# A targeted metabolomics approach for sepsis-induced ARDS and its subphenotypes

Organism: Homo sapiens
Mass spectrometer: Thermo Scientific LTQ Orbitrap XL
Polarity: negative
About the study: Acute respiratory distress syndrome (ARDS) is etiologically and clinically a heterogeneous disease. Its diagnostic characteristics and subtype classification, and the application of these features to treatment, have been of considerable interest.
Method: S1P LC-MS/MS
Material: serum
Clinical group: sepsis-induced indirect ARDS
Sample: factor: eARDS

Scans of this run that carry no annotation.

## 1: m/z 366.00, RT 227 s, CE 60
strong (>30%): 364.22 349.17 320.23 307.12 146.08 115.45 115.42 115.41 105.75 93.51 93.49
medium (5-30%): 115.43 93.48 77.27

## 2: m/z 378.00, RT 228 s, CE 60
strong (>30%): 168.99
medium (5-30%): 376.25 212.98 162.98 146.10 146.07 118.99 115.45 115.43 115.41 105.76 101.50 93.50 77.27

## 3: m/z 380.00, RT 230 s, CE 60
strong (>30%): 378.20 374.01 205.16 146.12 146.10 146.07 115.45 115.44 115.41 113.02 105.76 93.50 77.28 77.26

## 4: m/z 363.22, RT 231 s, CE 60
strong (>30%): 363.22 319.23 307.12
medium (5-30%): 349.17 320.23 146.09 115.45 115.43 105.75 101.49 93.51 93.50 77.28 77.27

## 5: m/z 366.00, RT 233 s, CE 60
strong (>30%): 349.17 307.12 146.09 115.45 115.43 105.75
medium (5-30%): 364.22 320.23 146.06 115.41 101.49 93.51 93.50 77.27

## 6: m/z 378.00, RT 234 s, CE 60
strong (>30%): 168.99
medium (5-30%): 378.20 376.25 374.00 212.98 146.09 118.99 115.45 115.43 105.76 96.96 93.50 93.49 77.27

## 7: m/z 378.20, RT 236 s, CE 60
strong (>30%): 378.20 168.99 146.09 146.06 115.43 115.40 108.03 105.75 101.49 100.00 93.50 77.27 66.05

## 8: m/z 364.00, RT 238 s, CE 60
strong (>30%): 364.23 349.17 319.23 307.12 146.09 115.43 105.75
medium (5-30%): 146.06 115.45 115.41 101.49 93.51 93.50 77.27

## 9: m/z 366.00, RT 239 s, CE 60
strong (>30%): 364.23 349.17 307.12
medium (5-30%): 146.08 146.08 146.07 115.42 115.42 115.40 105.75 105.75 93.49 78.96 77.26

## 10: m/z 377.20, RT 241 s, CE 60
strong (>30%): 377.20 168.99
medium (5-30%): 373.98 277.14 212.98 162.98 146.09 118.99 115.44 115.42 105.76 96.96 93.51 77.28

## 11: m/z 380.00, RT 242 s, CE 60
strong (>30%): 378.20 373.97 233.08 146.08 115.42 105.75 101.48 93.49 77.26
medium (5-30%): 190.80 66.05

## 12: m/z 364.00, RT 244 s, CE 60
strong (>30%): 364.23 349.17 319.23 307.12 160.96
medium (5-30%): 214.11 162.95 146.08 115.45 115.43 115.40 105.76 93.50 78.96
